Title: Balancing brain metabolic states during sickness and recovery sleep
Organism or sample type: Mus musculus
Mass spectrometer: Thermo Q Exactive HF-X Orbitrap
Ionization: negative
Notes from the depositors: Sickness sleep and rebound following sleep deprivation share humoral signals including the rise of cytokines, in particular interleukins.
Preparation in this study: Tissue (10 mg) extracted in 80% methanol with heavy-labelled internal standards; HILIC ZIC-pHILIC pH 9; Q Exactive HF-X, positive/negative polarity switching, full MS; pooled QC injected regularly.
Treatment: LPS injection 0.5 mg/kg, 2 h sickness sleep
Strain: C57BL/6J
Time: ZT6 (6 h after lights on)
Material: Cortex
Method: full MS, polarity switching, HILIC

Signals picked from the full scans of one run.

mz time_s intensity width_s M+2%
89.0438 531 1.7e6 6 -
80.9746 531 1.4e6 21 -
793.1722 531 4.1e5 6 -
93.0345 532 4.3e6 27 -
653.1403 532 2.9e6 6 -
174.9565 532 2.3e6 6 -
153.0362 532 1.3e6 4 -
106.0410 532 4.1e5 6 -
431.0910 534 9.2e5 12 -
418.0689 534 8.4e5 7 -
498.1034 534 3.1e5 7 -
94.9901 534 2.9e5 20 -
99.0451 534 2.9e5 33 -
306.0567 534 2.8e5 4 -
101.0607 535 4.4e6 22 -
306.0354 535 1.2e6 12 -
306.1222 535 1.1e6 7 -
78.9590 536 2.6e6 7 -
171.1390 536 1.8e6 71 -
143.0461 536 7.4e5 7 -
129.5406 536 6.4e5 7 -
153.0331 536 3.8e5 8 -
207.0145 536 3.4e5 33 -
304.5231 536 3.3e5 8 -
179.0461 536 2.9e5 10 -
161.0454 537 4.5e6 9 -
613.1607 537 3.0e6 9 8
76.5200 537 2.9e6 10 -
76.5207 537 2.5e6 10 -
288.0659 537 2.2e6 9 -
153.5324 537 1.4e6 11 -
210.0883 537 1.2e6 9 -
228.0989 537 1.1e6 9 -
218.0669 537 8.9e5 8 -
388.0583 537 7.8e5 7 -
969.1868 537 7.7e5 10 -
177.0338 537 5.6e5 9 -
260.0887 537 4.0e5 8 -
197.0567 537 3.4e5 9 -
185.0567 537 3.3e5 9 -
76.7708 537 3.2e5 11 -
408.0114 537 3.2e5 10 -
307.6418 537 3.1e5 8 -
257.0544 537 3.1e5 8 -
307.0744 538 3.2e6 9 -
145.0754 538 1.7e6 10 -
254.0782 538 1.6e6 9 -
160.0073 538 6.8e5 9 -
808.1723 538 4.9e5 7 -
135.5406 538 4.3e5 9 -
482.0405 538 3.7e5 16 -
126.0308 538 3.4e5 32 -
153.0668 538 3.2e5 8 -
145.0724 538 3.2e5 10 -
174.9565 539 2.8e6 4 -
306.0636 539 9.2e5 15 -
227.0439 539 6.1e5 6 -
306.0926 539 4.3e5 8 -
306.0445 539 3.8e5 12 -
167.0437 539 3.7e5 8 -
106.0410 539 3.0e5 4 -
109.0406 539 2.9e5 18 -
291.1311 540 1.4e6 6 -
101.0719 540 1.0e6 9 -
125.0355 540 8.3e5 8 -
635.1427 540 4.1e5 10 -
286.0601 540 3.2e5 17 -
264.1604 540 3.2e5 131 -
214.0484 540 2.7e5 4 -
146.0311 541 3.2e6 6 -
146.0578 541 1.9e6 7 -
328.0584 541 1.5e6 13 -
107.0250 541 4.4e5 8 -
410.0501 541 3.2e5 10 -
155.1076 541 3.0e5 16 -
292.1150 541 3.0e5 7 -
314.0968 541 2.9e5 6 -
143.1077 542 3.4e6 38 -
87.0450 542 2.9e6 7 -
145.0487 542 1.2e6 12 -
121.0406 542 1.1e6 13 -
144.0667 542 9.9e5 8 -
250.1447 542 5.0e5 81 -
128.0246 542 3.1e5 13 -
145.0642 544 2.5e6 12 80
131.0461 544 2.3e6 9 -
146.0405 544 1.8e6 10 -
146.0530 544 1.3e6 8 -
146.0378 544 1.1e6 9 -
145.0660 544 1.0e6 9 -
487.1781 544 9.9e5 8 -
146.0134 544 9.7e5 10 -
263.0090 544 9.1e5 8 -
145.0565 544 4.0e5 4 -
170.0458 544 3.8e5 11 -
128.0463 544 3.2e5 10 -
183.0046 544 2.7e5 36 -
231.0621 545 1.9e6 9 -
145.5331 545 9.5e5 8 -
146.5611 545 9.4e5 8 -
152.0352 545 6.9e5 65 -
250.0195 545 6.7e5 9 -
172.9007 545 4.7e5 29 -
349.0186 545 3.8e5 6 -
245.9710 545 2.7e5 11 -
129.0556 546 4.7e5 117 -
302.0992 546 4.5e5 6 -
172.1424 546 3.5e5 9 -
151.0560 546 3.3e5 10 -
327.9969 546 3.0e5 9 -
315.0809 547 3.2e6 8 -
293.0990 547 1.9e6 8 -
199.1702 547 1.1e6 133 -
168.0277 547 8.2e5 12 -
357.1336 547 7.2e5 9 -
365.1351 547 7.0e5 9 -
331.0548 547 5.5e5 8 -
134.0490 547 4.9e5 7 -
107.0664 547 4.6e5 9 -
131.0008 547 3.3e5 10 -
246.9051 547 3.0e5 134 -
301.9658 547 2.9e5 9 -
117.0920 547 2.7e5 42 -
321.1301 547 2.7e5 10 -
138.0196 548 3.9e6 22 -
175.0246 548 2.8e6 10 -
73.0294 548 2.0e6 38 -
158.9517 548 1.2e6 3 -
98.0247 548 7.6e5 18 -
174.8986 548 5.8e5 23 -
234.9233 548 4.0e5 12 -
103.0529 548 2.7e5 10 -
219.1753 550 3.5e6 47 -
261.0727 550 1.1e6 8 -
329.1118 550 9.9e5 7 -
250.0097 550 8.7e5 6 -
204.0512 550 4.5e5 7 -
87.0451 551 3.3e6 7 -
222.9233 551 2.7e6 4 -
236.9293 551 7.2e5 7 -
292.0625 551 6.8e5 8 -
346.0226 551 6.5e5 6 -
411.0939 551 5.3e5 6 -
184.9384 551 5.3e5 7 -
388.0585 551 5.2e5 7 -
93.0188 551 3.2e5 17 -
121.0294 552 4.4e6 23 -
264.0406 552 2.2e6 7 -
178.0540 552 1.9e6 4 -
174.0604 552 1.8e6 4 -
163.0733 552 9.6e5 22 -
343.0569 552 4.0e5 11 -
105.9358 552 3.3e5 20 -
154.0273 552 3.3e5 6 -
382.5501 552 3.0e5 8 -
114.0195 554 4.1e6 4 -
112.0403 554 2.2e6 4 -
152.0117 554 1.4e6 9 -
122.9852 554 1.3e6 8 -
286.8947 554 6.4e5 7 -
428.0045 554 5.5e5 6 -
244.9385 554 5.1e5 8 -
278.0045 554 3.9e5 9 -
156.0301 555 3.5e6 4 -
204.9127 555 1.1e6 8 -
439.0885 555 1.1e6 8 -
95.9617 555 9.3e5 9 -
82.9789 555 4.3e5 9 -
357.1066 556 4.7e5 7 -
282.8900 556 3.3e5 11 -
104.0352 557 4.0e6 4 -
256.0227 557 3.7e6 8 -
174.0521 557 1.7e6 13 -
174.0001 557 1.4e6 8 -
174.0826 557 1.4e6 13 -
180.8997 557 4.8e5 10 -
521.0709 557 2.7e5 6 -
84.0454 558 6.7e5 9 -
397.1143 558 4.6e5 9 -
74.0246 559 1.8e6 3 -
160.0614 559 1.6e6 10 -
429.1039 559 9.2e5 4 -
133.0609 559 5.9e5 11 -
171.1027 559 5.2e5 13 -
100.0403 559 4.3e5 12 -
86.5167 560 2.1e6 9 -
134.0471 560 1.0e6 45 -
296.0304 560 9.9e5 8 -
71.0137 560 9.0e5 6 -
185.1546 560 5.8e5 358 -
196.0226 560 5.3e5 16 -
343.0908 560 3.5e5 9 -
94.9902 560 3.1e5 8 -
137.0405 561 3.8e6 9 -
174.7112 561 2.0e6 9 -
173.3738 561 1.9e6 10 -
389.0966 561 1.7e6 8 -
130.0535 561 7.0e5 11 -
140.0117 561 5.6e5 7 -
133.0271 561 4.7e5 11 -
